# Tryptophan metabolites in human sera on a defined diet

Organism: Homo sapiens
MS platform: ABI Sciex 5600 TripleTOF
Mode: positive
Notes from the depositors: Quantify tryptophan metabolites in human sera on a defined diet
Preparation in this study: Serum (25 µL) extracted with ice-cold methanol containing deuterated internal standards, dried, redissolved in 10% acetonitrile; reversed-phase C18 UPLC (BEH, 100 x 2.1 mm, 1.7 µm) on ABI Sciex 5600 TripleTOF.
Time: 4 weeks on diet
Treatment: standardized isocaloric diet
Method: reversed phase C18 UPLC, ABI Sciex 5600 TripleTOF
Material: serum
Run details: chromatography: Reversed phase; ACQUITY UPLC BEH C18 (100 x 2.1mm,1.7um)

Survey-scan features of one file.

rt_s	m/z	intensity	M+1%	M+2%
159	159.979	3.5e2	-	-
159	141.003	2.9e2	-	-
159	185.100	2.7e2	-	-
159	211.130	2.4e2	-	-
159	126.066	2.4e2	-	-
159	70.069	2.0e2	-	-
159	199.015	1.9e2	-	-
159	171.015	1.8e2	-	-
159	275.923	1.8e2	-	-
159	121.039	1.6e2	-	-
159	202.973	1.6e2	-	-
159	149.073	1.6e2	-	-
159	185.004	1.5e2	-	-
159	83.056	1.5e2	-	-
159	169.927	1.5e2	-	-
159	53.943	1.4e2	-	-
159	141.106	1.4e2	-	-
159	154.102	1.3e2	-	-
159	347.915	1.3e2	-	-
159	133.960	1.1e2	-	-
159	143.095	1.0e2	-	-
159	122.092	9.7e1	-	-
159	194.103	9.6e1	-	-
159	201.975	8.7e1	-	-
159	172.114	8.5e1	-	-
159	225.986	6.9e1	-	-
159	68.998	4.7e1	-	-
159	147.059	4.6e1	-	-
161	199.128	3.0e2	-	-
161	167.087	1.6e2	-	-
161	303.921	1.2e2	-	-
161	218.128	8.2e1	-	-
161	148.110	7.4e1	-	-
161	247.921	7.3e1	-	-
161	132.016	6.2e1	-	-
161	111.976	5.7e1	-	-
161	133.040	4.6e1	-	-
163	169.115	2.9e2	-	-
163	218.011	1.1e2	-	-
166	173.146	4.2e2	-	-
166	122.069	3.6e2	-	-
166	175.995	1.9e2	-	-
166	384.348	1.6e2	-	-
166	157.099	1.5e2	-	-
166	118.950	1.0e2	-	-
166	209.962	1.0e2	-	-
166	137.078	9.5e1	-	-
166	181.117	9.3e1	-	-
166	221.178	8.8e1	-	-
166	198.098	7.9e1	-	-
166	151.937	7.3e1	-	-
168	241.912	1.1e2	-	-
168	153.070	1.1e2	-	-
168	162.014	7.9e1	-	-
168	108.090	5.6e1	-	-
170	229.093	3.0e2	-	-
170	335.165	2.4e2	-	-
170	161.027	2.4e2	-	-
170	128.078	1.8e2	-	-
170	153.105	1.3e2	-	-
170	115.950	1.2e2	-	-
170	209.114	1.1e2	-	-
170	183.132	1.1e2	-	-
170	125.977	8.6e1	-	-
173	56.968	2.0e2	-	-
173	146.131	1.7e2	-	-
173	201.107	1.0e2	-	-
173	75.049	8.1e1	-	-
175	123.066	3.8e2	-	-
175	229.172	2.6e2	-	-
175	126.983	2.4e2	-	-
175	351.348	2.3e2	-	-
175	182.099	2.2e2	-	-
175	140.001	2.1e2	-	-
175	84.050	2.1e2	-	-
175	128.083	1.8e2	-	-
175	141.083	1.8e2	-	-
175	253.209	1.6e2	-	-
175	367.345	1.5e2	-	-
175	167.124	1.4e2	-	-
175	104.080	9.6e1	-	-
175	187.978	8.3e1	-	-
175	125.108	7.6e1	-	-
175	279.195	6.7e1	-	-
175	146.094	5.4e1	-	-
177	55.011	2.4e2	-	-
177	116.081	1.8e2	-	-
177	143.047	1.6e2	-	-
177	114.066	8.1e1	-	-
177	79.005	4.5e1	-	-
180	241.279	6.9e2	-	-
180	208.966	4.9e2	-	-
180	157.982	3.4e2	-	-
180	94.973	3.2e2	-	-
180	110.069	3.0e2	-	-
180	110.969	2.9e2	-	-
180	99.052	2.7e2	-	-
180	167.933	2.2e2	-	-
180	255.190	2.2e2	-	-
180	223.195	2.0e2	-	-
